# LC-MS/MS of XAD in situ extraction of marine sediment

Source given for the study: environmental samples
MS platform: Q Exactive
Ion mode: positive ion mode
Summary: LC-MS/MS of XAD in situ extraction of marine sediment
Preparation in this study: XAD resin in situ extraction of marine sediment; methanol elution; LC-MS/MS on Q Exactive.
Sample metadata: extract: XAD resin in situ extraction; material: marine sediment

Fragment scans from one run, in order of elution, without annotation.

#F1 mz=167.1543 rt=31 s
- 84.960: 1.00
- 167.154: 0.28
- 102.971: 0.24
- 120.981: 0.14
- 143.997: 0.06
- 125.986: 0.04
- 152.058: 0.03

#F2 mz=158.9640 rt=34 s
- 117.991: 1.00
- 136.001: 0.44
- 128.951: 0.20
- 113.071: 0.19
- 135.946: 0.10
- 99.980: 0.09
- 146.961: 0.07
- 76.929: 0.07
- 107.951: 0.04
- 90.948: 0.04
- 153.956: 0.03
- 88.969: 0.03
- 83.061: 0.03
- 125.961: 0.03

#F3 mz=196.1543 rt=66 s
- 150.072: 1.00
- 149.961: 0.25
- 169.067: 0.16
- 149.069: 0.15
- 126.972: 0.10
- 172.978: 0.10
- 136.076: 0.10
- 131.951: 0.09
- 125.964: 0.09
- 172.953: 0.08
- 113.964: 0.07
- 151.057: 0.07
- 89.060: 0.06

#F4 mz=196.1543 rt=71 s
- 150.072: 1.00
- 173.012: 0.31
- 169.067: 0.19
- 191.023: 0.17
- 113.964: 0.17
- 149.069: 0.13
- 149.962: 0.12
- 168.083: 0.10
- 172.977: 0.10
- 126.973: 0.07
- 131.951: 0.07
- 154.086: 0.07
- 85.946: 0.07
- 102.949: 0.07

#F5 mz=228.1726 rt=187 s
- 100.112: 1.00
- 101.116: 0.90
- 210.168: 0.60
- 83.086: 0.04
- 84.089: 0.04

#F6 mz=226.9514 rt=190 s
- 100.112: 1.00
- 209.165: 0.34
- 83.086: 0.04
- 90.977: 0.03

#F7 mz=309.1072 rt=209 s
- 309.106: 1.00
- 185.115: 0.87
- 146.982: 0.21
- 265.081: 0.10
- 145.084: 0.10
- 144.081: 0.08
- 191.008: 0.07
- 291.096: 0.05
- 164.993: 0.05
- 247.070: 0.04
- 147.044: 0.03
- 207.097: 0.03
- 123.044: 0.03
- 148.935: 0.03

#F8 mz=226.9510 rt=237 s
- 90.977: 1.00
- 100.113: 0.72
- 209.165: 0.25
- 158.964: 0.09
- 83.086: 0.03
- 163.003: 0.02

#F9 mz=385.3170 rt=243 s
- 340.259: 1.00
- 322.249: 0.48
- 213.196: 0.16
- 100.112: 0.14
- 196.169: 0.05
- 209.165: 0.05
- 226.191: 0.04
- 114.092: 0.04
- 223.144: 0.02
- 210.149: 0.02

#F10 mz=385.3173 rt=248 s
- 340.259: 1.00
- 322.249: 0.52
- 213.196: 0.16
- 100.113: 0.14
- 196.169: 0.05
- 209.165: 0.04
- 114.092: 0.04
- 226.191: 0.03
- 223.144: 0.03
- 210.149: 0.02

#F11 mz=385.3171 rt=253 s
- 340.259: 1.00
- 322.249: 0.45
- 213.196: 0.13
- 100.112: 0.12
- 196.169: 0.06
- 209.165: 0.04
- 114.092: 0.04
- 226.191: 0.03
- 210.149: 0.02
- 223.144: 0.02

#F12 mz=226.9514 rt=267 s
- 90.977: 1.00
- 100.113: 0.54
- 209.165: 0.17
- 158.964: 0.11
- 163.002: 0.03
- 84.960: 0.03
- 83.086: 0.02
- 144.992: 0.02

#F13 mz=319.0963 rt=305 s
- 273.064: 1.00
- 255.054: 0.73
- 229.075: 0.30
- 247.085: 0.25
- 278.070: 0.05
- 237.042: 0.03
- 291.074: 0.03
- 296.081: 0.02
- 211.063: 0.02

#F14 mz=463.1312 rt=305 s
- 243.060: 1.00
- 463.132: 0.20
- 199.071: 0.12

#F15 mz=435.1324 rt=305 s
- 273.064: 1.00
- 255.054: 0.80
- 435.133: 0.73
- 229.075: 0.43
- 247.085: 0.34
- 391.143: 0.12
- 385.011: 0.06
- 341.024: 0.04
- 237.043: 0.04
- 409.152: 0.04
- 359.032: 0.04
- 367.000: 0.04
- 365.164: 0.03
- 211.065: 0.03

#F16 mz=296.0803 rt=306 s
- 273.064: 1.00
- 255.054: 0.71
- 229.075: 0.34
- 247.085: 0.28
- 291.074: 0.03
- 278.069: 0.03
- 296.082: 0.03

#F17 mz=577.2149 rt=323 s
- 577.215: 1.00
- 353.133: 0.60
- 415.089: 0.39
- 270.975: 0.31
- 185.115: 0.28
- 265.081: 0.21
- 191.008: 0.21
- 146.982: 0.17
- 89.060: 0.14
- 226.948: 0.11
- 209.019: 0.10
- 247.070: 0.06
- 291.096: 0.06
- 335.124: 0.05

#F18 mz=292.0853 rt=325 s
- 84.960: 1.00
- 251.059: 0.60
- 269.070: 0.52
- 205.054: 0.42
- 233.048: 0.23
- 102.971: 0.19
- 223.064: 0.19
- 120.981: 0.07
- 131.086: 0.06
- 144.081: 0.02
- 287.081: 0.02

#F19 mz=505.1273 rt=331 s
- 299.057: 1.00
- 281.046: 0.71
- 505.128: 0.30
- 381.135: 0.29
- 325.073: 0.07
- 405.038: 0.06
- 172.952: 0.05
- 317.067: 0.05
- 154.942: 0.03
- 198.968: 0.03
- 242.994: 0.03
- 449.066: 0.03
- 355.120: 0.02
- 322.073: 0.02

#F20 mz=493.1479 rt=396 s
- 425.161: 1.00
- 493.148: 0.60
- 299.057: 0.12
- 281.046: 0.09
- 321.039: 0.06
- 325.072: 0.05
- 431.177: 0.02

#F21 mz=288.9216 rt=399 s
- 90.977: 1.00
- 220.934: 0.36
- 160.076: 0.16
- 230.154: 0.14
- 247.181: 0.10
- 257.074: 0.04
- 105.034: 0.03

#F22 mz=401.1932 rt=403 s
- 103.039: 1.00
- 159.102: 0.18
- 89.060: 0.12
- 145.122: 0.06

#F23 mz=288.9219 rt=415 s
- 90.977: 1.00
- 220.934: 0.39
- 121.052: 0.12
- 247.956: 0.06
- 93.058: 0.04
- 247.144: 0.04
- 242.908: 0.03
- 160.039: 0.03
- 220.913: 0.02

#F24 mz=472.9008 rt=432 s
- 472.901: 1.00
- 377.986: 0.32
- 345.996: 0.21
- 200.953: 0.04
- 251.082: 0.03
- 80.948: 0.03
- 219.093: 0.03
- 283.071: 0.02
- 90.977: 0.01
- 227.966: 0.01
- 147.120: 0.01
- 142.022: 0.01
- 118.893: 0.01
- 158.964: 0.01

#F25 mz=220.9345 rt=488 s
- 90.977: 1.00
- 203.107: 0.26
- 171.080: 0.08
- 177.127: 0.03
- 189.092: 0.03
- 143.085: 0.03
- 145.101: 0.02
- 119.086: 0.02

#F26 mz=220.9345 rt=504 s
- 90.977: 1.00
- 171.080: 0.25
- 203.107: 0.05
- 143.086: 0.04
- 175.112: 0.03
- 161.096: 0.02
- 189.091: 0.02

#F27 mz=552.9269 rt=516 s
- 333.972: 1.00
- 552.926: 0.61
- 179.073: 0.49
- 207.068: 0.23
- 239.058: 0.15
- 206.060: 0.03
- 224.073: 0.02

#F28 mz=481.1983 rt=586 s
- 317.114: 1.00
- 333.109: 0.92
- 319.130: 0.44
- 301.119: 0.30
- 335.126: 0.28
- 481.201: 0.20
- 133.065: 0.07
- 80.948: 0.05
- 147.044: 0.05
- 105.034: 0.04
- 319.093: 0.03
- 226.217: 0.03
- 90.978: 0.03
- 216.920: 0.02

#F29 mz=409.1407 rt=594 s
- 289.083: 1.00
- 247.073: 0.95
- 105.034: 0.18
- 133.065: 0.13
- 199.131: 0.09
- 131.050: 0.08
- 198.128: 0.07
- 91.055: 0.07
- 409.137: 0.06
- 147.044: 0.05
- 143.073: 0.04
- 368.135: 0.04
- 119.085: 0.03
- 117.070: 0.03

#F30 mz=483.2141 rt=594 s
- 335.125: 1.00
- 303.135: 0.41
- 483.218: 0.10
- 133.065: 0.03

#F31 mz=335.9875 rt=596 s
- 209.083: 1.00
- 335.988: 0.63
- 181.088: 0.48
- 180.081: 0.13
- 208.076: 0.12
- 78.047: 0.03

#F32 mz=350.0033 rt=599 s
- 208.076: 1.00
- 350.003: 0.65
- 223.099: 0.19
- 222.091: 0.07
- 195.104: 0.03
- 180.081: 0.02

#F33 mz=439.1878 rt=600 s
- 319.130: 1.00
- 291.099: 0.74
- 275.104: 0.39
- 147.044: 0.20
- 439.194: 0.18
- 133.065: 0.15
- 357.148: 0.08
- 105.034: 0.07
- 131.050: 0.05
- 319.097: 0.04
- 133.029: 0.03
- 149.060: 0.03
- 91.055: 0.03

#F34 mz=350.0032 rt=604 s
- 208.076: 1.00
- 350.004: 0.71
- 223.099: 0.19
- 222.091: 0.08
- 195.105: 0.03

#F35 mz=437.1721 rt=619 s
- 275.104: 1.00
- 289.083: 0.87
- 317.115: 0.38
- 133.065: 0.27
- 437.175: 0.20
- 147.044: 0.13
- 105.034: 0.12
- 131.049: 0.08
- 275.142: 0.06
- 91.055: 0.04
- 289.115: 0.03
- 247.150: 0.03
- 317.152: 0.03
- 117.070: 0.02

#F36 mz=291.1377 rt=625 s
- 131.049: 1.00
- 291.135: 0.80
- 133.065: 0.79
- 147.044: 0.40
- 105.034: 0.19
- 119.086: 0.16
- 187.075: 0.12
- 249.128: 0.11
- 262.099: 0.10
- 273.128: 0.09
- 117.070: 0.09
- 143.086: 0.09
- 89.060: 0.09
- 245.133: 0.06

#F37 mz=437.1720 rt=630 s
- 133.065: 1.00
- 315.135: 0.53
- 437.170: 0.36
- 293.153: 0.15
- 131.049: 0.11
- 147.044: 0.09
- 275.104: 0.06
- 105.034: 0.05
- 289.083: 0.05
- 123.081: 0.03
- 317.149: 0.03
- 91.055: 0.02
- 147.080: 0.02
- 276.107: 0.02

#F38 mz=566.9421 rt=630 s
- 534.916: 1.00
- 566.942: 0.57
- 408.012: 0.20
- 281.107: 0.09
- 407.003: 0.09
- 205.076: 0.07
- 440.001: 0.07
- 280.099: 0.05
- 133.065: 0.05
- 105.034: 0.04
- 333.972: 0.04
- 179.073: 0.03
- 313.096: 0.03
- 371.163: 0.02

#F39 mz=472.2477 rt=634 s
- 133.065: 1.00
- 147.044: 0.28
- 352.139: 0.19
- 305.153: 0.15
- 277.159: 0.14
- 351.135: 0.06
- 307.132: 0.05
- 437.211: 0.04
- 409.216: 0.04
- 131.049: 0.04
- 293.153: 0.04
- 263.143: 0.04
- 105.034: 0.04
- 123.081: 0.03
